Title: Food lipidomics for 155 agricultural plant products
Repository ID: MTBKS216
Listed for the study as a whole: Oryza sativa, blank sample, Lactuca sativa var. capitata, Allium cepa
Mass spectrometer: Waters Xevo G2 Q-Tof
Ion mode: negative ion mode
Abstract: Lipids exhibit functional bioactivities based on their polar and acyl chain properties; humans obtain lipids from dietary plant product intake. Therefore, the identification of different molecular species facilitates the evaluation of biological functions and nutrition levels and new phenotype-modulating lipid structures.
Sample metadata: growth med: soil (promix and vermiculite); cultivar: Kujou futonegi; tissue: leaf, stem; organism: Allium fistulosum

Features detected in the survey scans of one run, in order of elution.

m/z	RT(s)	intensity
252.997	68	2.8e2
210.952	68	5.1e2
132.868	68	2.5e2
100.935	68	5.9e2
320.717	68	4.5e2
195.810	68	2.3e2
106.042	69	2.0e2
158.974	69	3.6e2
305.937	69	3.9e2
100.929	70	4.4e2
318.717	70	2.3e2
669.436	70	2.0e2
197.811	70	3.4e2
220.850	70	2.1e2
257.822	70	5.3e2
303.939	70	3.4e2
255.824	70	2.2e2
299.869	71	3.3e2
144.882	71	2.7e2
259.817	71	2.1e2
324.712	71	2.9e2
189.856	71	2.3e2
134.033	71	2.1e2
320.713	71	4.1e2
297.871	71	3.8e2
142.882	71	2.6e2
255.821	72	5.6e2
261.894	72	7.3e2
221.843	72	7.5e2
223.842	72	2.0e2
162.837	72	4.8e2
241.215	72	3.8e2
263.887	72	2.9e2
206.974	73	4.5e2
330.269	74	3.7e2
187.857	74	3.3e2
210.949	74	4.5e2
136.864	74	2.6e2
178.979	74	2.6e2
137.007	75	2.2e2
263.887	75	4.8e2
182.839	75	4.2e2
320.717	75	3.9e2
223.838	75	3.8e2
305.940	75	2.7e2
180.842	75	6.0e2
106.040	75	2.3e2
256.955	75	2.0e2
210.949	76	6.7e2
160.841	76	4.5e2
261.898	76	3.8e2
162.838	76	3.1e2
137.011	76	2.6e2
144.880	76	4.6e2
158.978	76	3.7e2
1077.531	76	3.2e2
341.055	76	2.8e2
134.865	76	2.8e2
295.044	76	2.4e2
195.809	77	3.5e2
199.806	77	2.2e2
669.458	77	2.9e2
263.891	77	2.6e2
1014.536	77	2.4e2
562.323	77	8.0e2
1076.533	77	5.6e2
187.940	77	3.6e2
1062.534	77	2.0e2
1075.530	78	4.6e2
144.884	78	2.5e2
182.840	78	2.4e2
110.039	78	4.6e2
210.950	78	6.4e2
252.995	78	2.9e2
1049.512	79	6.9e2
255.827	79	4.3e2
1077.546	79	3.6e2
671.473	79	2.5e2
142.882	80	2.8e2
931.462	80	2.3e2
263.896	80	4.3e2
303.937	80	4.1e2
1111.498	80	2.7e2
927.493	80	2.1e2
322.719	81	5.0e2
144.881	81	2.2e2
134.863	81	2.4e2
132.869	82	3.3e2
257.821	82	4.1e2
158.976	82	3.3e2
142.885	82	3.1e2
199.806	82	2.1e2
1060.566	82	2.0e2
671.455	83	2.0e2
915.471	83	6.2e2
160.842	83	3.6e2
1027.458	83	3.3e2
144.883	83	2.9e2
324.712	84	3.7e2
137.009	84	2.4e2
